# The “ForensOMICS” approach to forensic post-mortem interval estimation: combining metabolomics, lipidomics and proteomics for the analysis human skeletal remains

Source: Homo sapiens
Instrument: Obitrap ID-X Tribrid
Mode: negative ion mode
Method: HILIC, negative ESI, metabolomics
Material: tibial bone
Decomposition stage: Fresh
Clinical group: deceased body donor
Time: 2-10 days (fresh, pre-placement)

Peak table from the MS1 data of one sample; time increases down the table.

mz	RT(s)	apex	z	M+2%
742.473	204	1.3e5	-	-
891.616	204	1.2e5	1	-
733.522	204	1.2e5	-	-
1035.693	204	1.1e5	1	-
517.388	204	1.0e5	-	-
1025.671	204	8.5e4	-	-
724.543	204	7.9e4	-	-
715.453	204	7.6e4	-	-
606.322	204	7.2e4	-	-
633.341	204	7.1e4	-	-
433.294	204	7.1e4	-	-
733.487	204	6.9e4	-	-
987.675	204	6.8e4	-	-
983.655	204	6.2e4	-	-
853.561	204	5.9e4	1	-
771.481	204	5.6e4	-	-
928.599	204	5.1e4	-	-
769.580	204	5.1e4	-	-
769.505	204	5.0e4	1	-
886.588	204	5.0e4	-	-
728.530	204	4.8e4	-	-
856.580	205	7.9e4	-	-
849.490	205	5.8e4	-	-
362.281	205	9.7e4	-	-
531.344	205	6.9e4	-	-
415.232	205	5.1e4	-	-
815.585	205	4.8e4	-	-
898.588	205	4.5e4	-	-
744.488	206	2.1e5	1	-
1010.678	206	9.7e4	-	-
675.387	206	8.2e4	1	-
938.620	206	4.4e4	-	-
923.641	206	4.2e4	-	-
861.567	206	4.0e4	-	-
495.367	207	1.7e5	1	-
564.388	207	1.6e5	1	-
372.310	207	1.6e5	1	-
732.515	207	1.4e5	-	-
593.365	207	1.2e5	1	-
509.383	207	1.0e5	1	-
558.362	207	8.5e4	-	-
778.553	207	7.0e4	-	-
779.492	207	6.2e4	-	-
842.604	207	5.4e4	-	-
427.352	207	5.3e4	-	-
752.530	207	1.2e5	-	-
613.430	207	9.6e4	1	-
750.479	207	5.3e4	-	-
842.563	207	4.3e4	-	-
779.564	208	1.6e5	-	-
681.492	208	1.4e5	1	-
799.464	208	1.0e5	1	-
841.473	208	9.4e4	1	-
541.336	208	7.7e4	-	-
843.485	208	4.4e4	-	-
803.565	209	1.2e5	-	-
403.262	210	2.2e5	1	-
825.480	210	1.9e5	1	-
737.518	210	1.4e5	1	-
766.553	210	9.4e4	-	-
387.095	210	8.4e4	1	-
844.596	210	4.5e4	-	-
585.432	210	4.2e4	-	-
746.165	211	1.6e5	1	44
719.147	211	1.4e5	1	68
893.632	211	7.5e4	-	-
804.568	211	6.9e4	-	-
1009.751	211	4.1e4	-	-
829.601	211	1.9e5	1	-
834.545	211	7.0e4	1	-
597.435	211	4.9e4	-	-
837.568	211	4.7e4	-	-
453.368	211	4.7e4	-	-
1033.676	211	4.3e4	-	-
541.372	213	1.4e5	-	-
843.592	213	7.2e4	-	-
870.636	213	5.8e4	-	-
615.424	213	9.6e4	1	-
451.341	213	5.5e4	-	-
639.445	214	1.0e5	1	-
866.641	214	8.6e4	-	-
655.351	214	6.3e4	1	-
721.523	215	2.4e5	1	-
855.616	215	2.3e5	1	-
825.606	215	2.0e5	1	-
763.533	215	1.5e5	1	-
869.630	215	9.4e4	-	-
466.243	215	6.7e4	-	-
872.613	215	6.4e4	-	-
571.434	215	6.4e4	-	-
444.222	215	5.6e4	1	-
643.476	215	4.8e4	-	-
641.461	215	1.1e5	1	-
495.219	215	9.5e4	1	-
871.611	215	6.9e4	-	-
818.549	215	4.9e4	1	-
596.487	215	4.8e4	-	-
589.430	216	7.8e4	1	-
579.401	216	4.0e4	-	-
878.641	216	8.5e4	-	-
913.581	217	1.2e5	1	-
854.641	217	1.2e5	-	-
895.647	217	6.8e4	1	-
701.518	218	5.4e4	-	-
616.449	218	5.1e4	-	-
887.585	218	4.8e4	-	-
853.636	220	2.1e5	-	-
865.637	220	1.6e5	-	-
658.451	220	6.4e4	-	-
816.537	220	4.9e4	-	-
656.436	220	4.8e4	-	-
782.456	220	4.7e4	-	-
979.591	220	4.5e4	-	-
867.616	220	1.5e5	-	-
951.572	220	1.2e5	1	59
915.596	220	1.0e5	1	35
657.448	220	7.8e4	-	-
861.568	220	5.8e4	1	-
623.450	220	4.7e4	-	-
863.621	221	1.9e5	1	-
615.445	221	1.6e5	-	-
632.435	221	6.5e4	1	-
605.417	221	4.4e4	-	-
1033.675	221	4.4e4	-	-
734.490	221	4.0e4	-	-
781.453	222	6.6e4	-	-
774.557	222	6.5e4	-	-
978.591	222	6.2e4	-	-
741.548	222	5.0e4	1	-
1032.717	223	5.5e4	-	-
677.473	223	4.2e4	-	-
745.524	224	5.2e4	-	-
675.458	224	4.0e4	-	-
655.433	224	3.9e4	-	-
801.585	224	1.7e5	-	-
668.480	224	1.7e5	-	-
684.468	224	1.5e5	-	-
682.451	225	9.2e4	-	-
945.665	225	4.3e4	-	-
879.653	226	2.1e5	-	-
1016.723	226	1.0e5	-	-
725.518	226	5.6e4	-	-
608.427	226	5.0e4	-	-
665.461	227	1.6e5	1	-
482.383	227	5.5e4	-	-
919.607	227	5.3e4	-	-
780.441	227	4.1e4	-	-
852.625	227	1.9e5	-	-
802.589	227	9.8e4	-	-
807.469	227	7.1e4	-	-
1001.737	227	6.2e4	-	-
727.534	228	9.0e4	-	-
799.569	228	4.6e4	-	-
779.438	229	7.3e4	-	-
1017.725	229	6.4e4	-	-
1067.718	229	5.6e4	-	-
451.341	229	2.0e5	1	-
737.554	229	1.7e5	-	-
1015.719	229	1.4e5	-	-
1041.738	229	1.2e5	-	-
880.656	229	1.1e5	-	-
505.330	229	8.9e4	1	-
1031.712	229	7.4e4	-	-
459.325	229	4.5e4	-	-
728.537	229	4.4e4	-	-
753.549	230	1.8e5	1	-
948.683	230	4.7e4	-	-
1058.735	230	4.1e4	-	-
583.213	230	4.1e4	-	-
991.703	230	8.5e4	-	-
773.554	231	1.3e5	-	-
871.611	231	3.9e4	-	-
877.637	232	1.5e5	-	-
868.620	232	9.9e4	-	-
369.083	232	6.0e4	-	-
710.526	232	4.9e4	-	-
823.625	233	2.4e5	1	-
1029.700	233	9.1e4	1	-
805.454	233	9.0e4	-	-
947.679	233	9.0e4	-	-
1042.741	233	8.6e4	1	-
1093.733	233	3.9e4	-	-
691.477	233	1.7e5	1	-
1013.705	233	1.4e5	1	-
1039.723	233	1.3e5	1	-
708.467	233	1.3e5	-	-
841.601	233	1.2e5	1	-
783.469	233	8.8e4	1	-
659.464	233	8.6e4	-	-
965.688	233	7.9e4	1	-
987.683	233	6.5e4	1	-
1139.723	233	3.9e4	-	-
709.524	234	9.3e4	-	-
998.717	234	9.3e4	-	-
973.695	234	9.1e4	1	-
858.599	234	8.8e4	-	-
681.449	234	5.6e4	-	-
900.604	234	4.9e4	-	-
561.301	234	4.4e4	-	-
898.588	234	4.0e4	-	-
686.484	234	1.9e5	-	-
1023.729	234	1.6e5	1	-
566.245	234	1.0e5	1	65
454.265	234	6.9e4	-	-
719.507	234	6.8e4	-	-
444.237	234	6.6e4	-	-
442.239	234	6.4e4	-	-
1056.720	234	5.9e4	-	-
899.603	234	5.1e4	-	-
992.707	234	4.9e4	-	-
692.537	234	3.9e4	-	-
469.258	235	1.7e5	1	62
452.268	235	9.3e4	-	-
573.414	235	7.2e4	1	-
885.621	235	4.7e4	-	-
935.604	235	4.6e4	1	-
952.676	235	4.2e4	-	-
999.672	235	4.1e4	-	-
849.641	236	1.9e5	1	-
571.434	236	8.8e4	-	-
455.248	237	7.7e4	-	-
811.497	237	4.2e4	-	-
809.484	237	8.3e4	-	-
736.542	237	7.3e4	-	-
874.589	237	5.8e4	-	-
816.538	237	4.4e4	-	-
861.642	240	2.1e5	1	-
735.539	240	1.3e5	-	-
865.599	240	7.7e4	-	-
798.615	240	6.5e4	-	-
773.376	240	6.5e4	-	-
806.456	240	5.2e4	-	-
976.715	240	4.5e4	-	-
383.351	240	4.3e4	-	-
892.617	240	3.9e4	-	-
883.610	241	1.3e5	1	-
671.506	241	1.3e5	-	-
611.450	241	4.1e4	-	-
797.448	241	4.5e4	-	-
738.558	242	7.1e4	-	-
982.723	242	3.9e4	-	-
423.309	242	9.8e4	1	44
1167.695	242	5.6e4	1	-
949.694	243	7.1e4	-	-
873.583	243	4.3e4	-	-
459.325	244	2.3e5	1	-
637.466	244	4.9e4	-	-
836.557	244	4.4e4	-	-
1034.678	244	3.9e4	-	-
794.506	244	4.7e4	-	-
731.329	244	4.7e4	1	-
951.672	244	4.7e4	-	-
783.595	244	4.0e4	1	-
855.578	245	8.6e4	-	-
697.521	246	2.0e5	1	13
700.461	246	8.1e4	-	-
837.567	247	4.7e4	-	-
709.487	248	1.6e5	-	-
806.584	248	9.0e4	-	-
731.525	248	4.4e4	-	-
823.464	248	7.8e4	1	-
856.580	248	6.8e4	-	-
975.711	248	5.8e4	-	-
1022.696	249	1.1e5	-	-
1011.660	249	1.0e5	-	-
717.540	249	4.3e4	-	-
939.633	249	4.2e4	-	-
705.504	250	7.7e4	1	-
840.585	250	4.9e4	-	-
716.537	250	1.5e5	-	-
505.330	250	1.1e5	-	-
732.525	250	8.7e4	1	-
730.328	250	7.4e4	-	-
950.698	250	5.4e4	-	-
1012.661	250	5.2e4	1	-
611.451	250	4.7e4	-	-
726.478	251	1.1e5	-	-
829.510	251	5.8e4	-	-
723.539	252	1.3e5	1	13
741.549	252	6.4e4	-	-
789.585	252	1.8e5	1	-
797.611	252	1.4e5	-	-
691.500	252	6.1e4	1	-
495.366	252	5.7e4	-	-
820.184	253	1.9e5	1	-
820.564	253	5.1e4	1	-
625.466	253	1.9e5	-	-
793.165	253	1.3e5	1	90
1019.698	254	2.2e5	-	-
798.615	254	7.3e4	-	-
822.183	255	1.0e5	1	-
819.558	255	4.1e4	-	-
641.461	255	2.3e5	-	-
506.334	256	4.5e4	-	-
564.342	257	1.7e5	1	-
642.463	257	1.1e5	-	-
717.516	258	5.0e4	1	-
835.589	258	4.1e4	1	-
1020.701	259	1.7e5	-	-
658.451	260	7.6e4	-	-
672.511	260	6.2e4	-	-
623.450	261	4.9e4	1	-
588.895	262	5.4e4	-	-
862.573	262	5.3e4	-	-
771.560	263	8.1e4	-	-
626.469	263	7.9e4	-	-
761.554	263	1.4e5	1	-
657.448	263	1.3e5	-	-
887.585	263	7.5e4	-	-
507.367	264	7.3e4	1	-
1031.716	265	4.1e4	1	-
459.325	265	1.1e5	1	-
867.577	265	5.2e4	1	-
781.453	266	1.3e5	1	-
783.467	266	8.5e4	1	-
846.578	266	5.5e4	-	-
894.594	266	3.9e4	-	-
491.248	267	4.7e4	-	-
659.463	268	1.1e5	1	42
838.569	268	4.3e4	-	-
729.550	269	1.8e5	1	-
871.589	269	7.2e4	1	-
973.656	269	5.2e4	1	-
725.518	269	4.9e4	1	-
719.517	270	4.3e4	1	-
686.482	270	2.1e5	-	-
772.557	270	9.1e4	-	-
745.539	270	7.8e4	-	-
683.463	271	1.9e5	-	-
809.482	271	1.2e5	-	-
823.552	271	4.6e4	1	-
844.569	271	4.0e4	-	-
649.466	271	5.0e4	1	-
687.482	272	9.7e4	-	-
802.589	272	2.3e5	-	-
746.541	274	8.1e4	-	-
1153.717	274	5.3e4	1	-
685.476	274	2.1e5	-	-
837.642	274	4.8e4	-	-
845.572	275	9.3e4	-	-
757.571	275	4.3e4	-	-
931.685	275	3.9e4	-	-
593.403	276	1.5e5	1	-
713.502	277	9.6e4	-	-
782.584	277	1.6e5	1	-
723.539	277	7.0e4	-	-
810.486	277	7.0e4	-	-
869.541	277	5.2e4	-	-
619.307	278	9.8e4	1	-
825.569	278	5.7e4	-	-
522.320	278	5.4e4	-	-
771.515	279	6.4e4	-	-
807.469	280	1.8e5	1	-
677.497	281	2.2e5	1	-
999.671	282	4.5e4	-	-
705.516	282	8.4e4	1	-
845.612	282	3.9e4	-	-
636.458	283	5.0e4	-	-
893.594	283	5.1e4	-	-
777.549	284	4.5e4	-	-
709.524	284	4.2e4	-	-
915.575	284	4.0e4	-	-
831.561	285	4.0e4	-	-
847.588	286	1.0e5	-	-
1027.760	286	5.2e4	-	-
808.599	287	8.8e4	-	-
871.650	287	4.7e4	-	-
849.568	287	4.6e4	-	-
870.545	287	4.3e4	-	-
827.585	288	5.4e4	-	-
675.482	288	4.7e4	-	-
611.450	288	7.7e4	1	-
817.617	289	6.7e4	1	-
965.648	289	5.2e4	-	-
826.570	289	3.9e4	-	-
666.457	291	4.1e4	-	-
787.570	291	1.3e5	1	-
725.554	291	4.4e4	1	-
1038.710	292	9.5e4	-	-
461.362	292	8.2e4	1	-
861.643	292	4.8e4	1	-
766.589	294	1.8e5	1	-
1011.691	294	1.4e5	-	-
851.584	294	6.8e4	1	-
859.592	294	4.4e4	-	-
681.493	294	3.9e4	-	-
863.583	295	9.8e4	1	-
991.665	296	8.3e4	-	-
954.691	296	6.4e4	-	-
505.331	296	4.3e4	-	-
737.555	296	1.6e5	1	12
633.448	297	4.4e4	-	-
1025.672	299	4.3e4	-	-
939.632	299	4.2e4	-	-
643.476	300	2.3e5	1	-
921.626	300	6.2e4	1	-
985.677	300	5.7e4	-	-
889.599	300	7.1e4	1	-
858.595	300	5.4e4	-	-
813.585	301	4.9e4	1	-
